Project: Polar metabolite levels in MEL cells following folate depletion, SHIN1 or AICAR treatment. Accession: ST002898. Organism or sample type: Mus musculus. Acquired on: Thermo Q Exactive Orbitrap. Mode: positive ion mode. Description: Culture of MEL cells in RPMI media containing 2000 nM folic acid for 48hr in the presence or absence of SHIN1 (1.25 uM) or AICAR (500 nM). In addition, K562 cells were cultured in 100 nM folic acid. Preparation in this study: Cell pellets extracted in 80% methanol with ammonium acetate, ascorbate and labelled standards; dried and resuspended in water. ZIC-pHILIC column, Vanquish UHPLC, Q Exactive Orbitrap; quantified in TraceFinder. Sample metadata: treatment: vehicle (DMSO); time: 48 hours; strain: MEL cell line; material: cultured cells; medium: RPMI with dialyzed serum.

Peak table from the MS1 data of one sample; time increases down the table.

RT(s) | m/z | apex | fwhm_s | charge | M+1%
119 | 517.331 | 2.8e5 | 9 | - | -
119 | 421.114 | 2.7e5 | 3 | - | -
119 | 364.124 | 2.7e5 | 6 | - | -
119 | 460.276 | 2.4e5 | 9 | - | -
119 | 167.107 | 2.2e5 | 6 | - | -
119 | 272.186 | 4.7e5 | 7 | - | -
120 | 73.029 | 1.7e6 | 7 | - | -
120 | 189.040 | 1.6e6 | 7 | - | -
120 | 87.044 | 1.2e6 | 7 | - | -
120 | 608.386 | 1.1e6 | 12 | - | -
120 | 105.055 | 1.1e6 | 9 | - | -
120 | 113.060 | 8.3e5 | 10 | - | -
120 | 255.159 | 7.4e5 | 8 | - | -
120 | 606.371 | 7.0e5 | 14 | - | -
120 | 288.290 | 5.3e5 | 15 | - | -
120 | 207.159 | 5.2e5 | 7 | - | -
120 | 324.228 | 5.1e5 | 12 | - | -
120 | 207.050 | 4.6e5 | 6 | - | -
120 | 219.123 | 4.5e5 | 6 | - | -
120 | 438.298 | 3.3e5 | 16 | 1 | 12
120 | 254.212 | 3.3e5 | 6 | - | -
120 | 466.330 | 3.1e5 | 13 | - | -
120 | 357.236 | 2.8e5 | 10 | - | -
120 | 467.302 | 2.6e5 | 13 | - | -
120 | 494.362 | 2.5e5 | 4 | - | -
120 | 471.309 | 2.3e5 | 12 | - | -
120 | 445.790 | 2.3e5 | 4 | - | -
121 | 372.223 | 5.1e5 | 7 | 1 | 12
122 | 702.543 | 1.1e6 | 56 | - | -
122 | 196.061 | 9.4e5 | 17 | - | -
122 | 259.022 | 9.2e5 | 9 | - | -
122 | 217.107 | 7.8e5 | 10 | - | -
122 | 328.197 | 6.7e5 | 7 | - | -
122 | 214.180 | 5.2e5 | 9 | - | -
122 | 171.029 | 5.1e5 | 7 | - | -
122 | 630.619 | 4.4e5 | 19 | - | -
122 | 264.072 | 4.1e5 | 7 | - | -
122 | 377.234 | 3.8e5 | 10 | 2 | 61
122 | 753.562 | 3.6e5 | 7 | - | -
122 | 270.207 | 3.4e5 | 7 | - | -
